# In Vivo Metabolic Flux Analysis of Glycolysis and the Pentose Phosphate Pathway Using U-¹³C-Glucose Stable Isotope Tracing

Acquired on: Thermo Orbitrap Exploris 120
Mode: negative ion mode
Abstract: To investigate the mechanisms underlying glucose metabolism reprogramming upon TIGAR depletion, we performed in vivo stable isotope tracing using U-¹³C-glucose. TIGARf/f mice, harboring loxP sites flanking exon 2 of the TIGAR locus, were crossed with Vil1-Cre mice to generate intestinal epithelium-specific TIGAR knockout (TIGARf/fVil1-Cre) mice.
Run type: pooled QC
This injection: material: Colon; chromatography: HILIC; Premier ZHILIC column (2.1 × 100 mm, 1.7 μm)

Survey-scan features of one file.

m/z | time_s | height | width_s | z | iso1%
932.0365 | 260 | 2.0e4 | 2 | - | -
926.9797 | 260 | 2.0e4 | 2 | - | -
761.0851 | 260 | 2.2e5 | 4 | - | -
777.0587 | 260 | 2.2e5 | 4 | 1 | 25
975.0717 | 260 | 1.5e5 | 3 | 1 | 32
557.0635 | 260 | 1.4e5 | 4 | 1 | 22
959.0992 | 260 | 1.2e5 | 3 | - | -
542.0931 | 260 | 7.7e4 | 4 | 1 | 28
771.0502 | 260 | 6.9e4 | 3 | - | -
644.9847 | 260 | 5.7e4 | 3 | 1 | 22
1002.0304 | 260 | 5.6e4 | 2 | 2 | 72
907.1541 | 260 | 5.4e4 | 4 | 1 | 33
629.0101 | 260 | 5.1e4 | 3 | 1 | 17
1011.0467 | 260 | 4.8e4 | 3 | - | -
693.9859 | 260 | 4.5e4 | 3 | - | -
666.9659 | 260 | 4.2e4 | 3 | - | -
492.9975 | 260 | 4.2e4 | 3 | - | -
997.0512 | 260 | 3.9e4 | 3 | - | -
458.0159 | 260 | 3.6e4 | 3 | - | -
484.0485 | 260 | 3.6e4 | 6 | - | -
891.9992 | 260 | 3.4e4 | 3 | - | -
930.1393 | 260 | 3.0e4 | 3 | - | -
650.9926 | 260 | 3.0e4 | 4 | - | -
870.0168 | 260 | 2.9e4 | 3 | - | -
678.0119 | 260 | 2.9e4 | 3 | - | -
953.0839 | 260 | 2.8e4 | 2 | - | -
626.0668 | 260 | 2.6e4 | 4 | - | -
1013.0227 | 260 | 2.5e4 | 3 | - | -
479.9979 | 260 | 2.5e4 | 3 | - | -
876.0257 | 260 | 2.4e4 | 3 | - | -
521.1594 | 260 | 2.2e4 | 3 | - | -
687.9772 | 260 | 2.2e4 | 4 | - | -
1010.0154 | 260 | 2.2e4 | 2 | - | -
508.9711 | 260 | 2.2e4 | 2 | - | -
563.0716 | 261 | 2.1e5 | 4 | 1 | 20
747.0963 | 261 | 1.6e5 | 3 | - | -
579.0455 | 261 | 1.3e5 | 4 | 1 | 17
549.0826 | 261 | 1.2e5 | 3 | - | -
945.1099 | 261 | 9.8e4 | 5 | - | -
961.0835 | 261 | 6.1e4 | 4 | - | -
763.0678 | 261 | 5.2e4 | 2 | - | -
615.0197 | 261 | 3.9e4 | 4 | - | -
452.9790 | 261 | 3.7e4 | 4 | - | -
753.1067 | 261 | 3.4e4 | 3 | - | -
783.0710 | 261 | 3.0e4 | 5 | - | -
661.0480 | 261 | 3.0e4 | 3 | - | -
595.0174 | 261 | 2.8e4 | 4 | - | -
585.0562 | 261 | 2.7e4 | 2 | - | -
799.0405 | 261 | 2.6e4 | 4 | - | -
477.0232 | 261 | 2.5e4 | 3 | - | -
835.0157 | 261 | 2.5e4 | 3 | - | -
682.9406 | 261 | 2.0e4 | 3 | - | -
447.0607 | 261 | 1.1e5 | 3 | - | -
717.1347 | 261 | 8.7e4 | 3 | - | -
463.0347 | 261 | 6.7e4 | 3 | - | -
631.0853 | 261 | 6.6e4 | 2 | - | -
615.1117 | 261 | 6.5e4 | 2 | - | -
563.1670 | 261 | 5.3e4 | 2 | - | -
423.0162 | 261 | 4.1e4 | 3 | - | -
885.1858 | 261 | 4.1e4 | 2 | - | -
747.1901 | 261 | 2.8e4 | 3 | - | -
413.0529 | 262 | 6.2e4 | 2 | - | -
477.1193 | 262 | 4.9e4 | 3 | - | -
395.1160 | 262 | 3.6e4 | 3 | - | -
499.1011 | 262 | 3.6e4 | 2 | - | -
391.0710 | 262 | 4.1e4 | 2 | - | -
750.1963 | 262 | 3.2e4 | 2 | - | -
453.1055 | 262 | 2.6e4 | 2 | - | -
806.1315 | 263 | 1.4e5 | 3 | 1 | 27
823.2730 | 263 | 1.2e5 | 2 | - | -
487.1778 | 263 | 6.1e4 | 3 | - | -
839.2464 | 263 | 5.5e4 | 2 | - | -
399.0060 | 263 | 4.5e4 | 2 | - | -
717.2256 | 263 | 4.1e4 | 1 | - | -
822.1052 | 263 | 3.9e4 | 3 | - | -
782.1340 | 263 | 3.1e4 | 4 | - | -
407.1170 | 263 | 3.0e4 | 2 | - | -
771.2331 | 263 | 2.2e4 | 2 | - | -
578.1003 | 263 | 2.2e4 | 2 | - | -
998.3724 | 263 | 1.9e5 | 2 | 1 | 40
753.1986 | 263 | 1.8e5 | 2 | 1 | 26
741.2701 | 263 | 1.4e5 | 2 | 1 | 28
831.2102 | 263 | 1.2e5 | 2 | - | -
595.2014 | 263 | 1.2e5 | 2 | 1 | 21
934.3058 | 263 | 1.1e5 | 2 | 1 | 30
574.1042 | 263 | 1.1e5 | 2 | - | -
938.3508 | 263 | 7.6e4 | 2 | - | -
450.0909 | 263 | 7.5e4 | 2 | - | -
950.2799 | 263 | 7.1e4 | 2 | 1 | 31
548.0679 | 263 | 6.9e4 | 2 | - | -
847.1807 | 263 | 6.5e4 | 2 | - | -
819.2290 | 263 | 6.4e4 | 2 | - | -
532.0939 | 263 | 6.4e4 | 2 | - | -
677.2037 | 263 | 6.1e4 | 2 | - | -
757.2439 | 263 | 6.0e4 | 2 | - | -
946.3315 | 263 | 5.8e4 | 3 | 1 | 34
672.0812 | 263 | 5.6e4 | 2 | - | -
656.1078 | 263 | 5.2e4 | 2 | - | -
835.2018 | 263 | 5.0e4 | 2 | - | -
681.2489 | 263 | 4.8e4 | 2 | - | -
